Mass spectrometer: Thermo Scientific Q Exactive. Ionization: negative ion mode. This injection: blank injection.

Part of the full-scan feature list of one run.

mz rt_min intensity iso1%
166.040 1.13 4.4e6 4
91.022 1.13 3.6e6 -
403.306 1.13 3.3e6 20
417.594 1.13 1.7e6 23
93.001 1.13 1.6e6 -
116.929 1.13 1.6e6 -
389.048 1.13 1.5e6 -
404.301 1.13 7.8e5 26
433.066 1.13 7.1e5 26
150.009 1.13 5.5e5 -
447.118 1.13 4.2e5 -
122.022 1.13 3.0e5 -
445.085 1.13 2.9e5 -
357.301 1.13 2.8e5 -
117.929 1.13 2.7e5 -
507.030 1.13 2.4e5 -
247.170 1.13 2.4e5 -
317.072 1.13 2.4e5 -
221.155 1.13 1.7e5 -
365.246 1.14 9.0e6 18
417.049 1.14 1.7e6 24
417.600 1.14 9.6e5 42
429.194 1.14 8.3e5 21
457.226 1.14 6.6e5 21
415.307 1.14 5.0e5 -
74.990 1.14 3.7e5 -
100.737 1.14 2.3e5 -
92.022 1.14 2.3e5 -
389.291 1.15 4.5e8 24
389.043 1.15 2.5e6 57
447.064 1.15 2.0e6 25
339.200 1.15 8.9e5 22
376.271 1.15 8.1e5 23
461.348 1.15 7.3e5 24
361.187 1.15 6.7e5 -
99.007 1.15 6.3e5 -
389.076 1.15 5.6e5 30
695.563 1.15 5.5e5 -
373.100 1.15 4.3e5 -
372.275 1.15 3.8e5 -
747.599 1.15 3.3e5 44
400.306 1.15 2.9e5 -
463.095 1.15 2.7e5 -
329.269 1.15 2.5e5 -
167.020 1.15 2.4e5 -
293.179 1.15 2.2e5 -
581.049 1.15 2.0e5 -
165.020 1.15 1.8e5 -
719.567 1.15 1.8e5 -
473.218 1.16 1.8e7 27
392.265 1.16 3.7e6 16
375.275 1.16 2.9e6 17
325.184 1.16 1.5e6 18
361.260 1.16 1.5e6 -
359.048 1.16 1.4e6 20
371.066 1.16 1.3e6 20
417.046 1.16 1.3e6 31
433.317 1.16 1.2e6 28
265.148 1.16 9.0e5 19
431.301 1.16 7.1e5 21
476.192 1.16 6.0e5 -
449.173 1.16 5.3e5 -
491.358 1.16 4.5e5 -
436.291 1.16 3.8e5 -
667.532 1.16 3.5e5 -
205.160 1.16 3.2e5 -
803.495 1.16 3.2e5 39
494.333 1.16 2.3e5 -
299.081 1.17 2.2e6 8
389.536 1.17 2.0e6 24
311.169 1.17 1.5e6 23
98.949 1.17 1.1e6 -
463.327 1.17 1.1e6 -
298.046 1.17 7.7e5 12
466.302 1.17 4.2e5 -
413.197 1.17 2.2e5 -
451.023 1.17 1.8e5 -
239.059 1.18 7.7e7 6
223.028 1.18 2.4e7 5
240.059 1.18 1.1e7 7
297.047 1.18 3.8e6 6
224.028 1.18 3.5e6 5
315.058 1.18 9.3e5 -
403.270 1.18 6.0e5 29
390.049 1.18 3.1e5 -
433.011 1.18 3.1e5 -
301.166 1.18 3.1e5 -
357.014 1.18 2.5e5 -
373.045 1.18 3.8e6 18
100.946 1.18 5.9e5 -
362.263 1.18 3.0e5 -
454.051 1.18 2.5e5 -
391.056 1.18 2.4e5 -
243.053 1.18 2.4e5 -
389.204 1.18 2.3e5 -
449.043 1.18 2.2e5 -
315.137 1.19 8.8e5 15
135.045 1.19 2.8e5 -
464.331 1.19 2.5e5 -
98.949 1.20 2.7e6 -
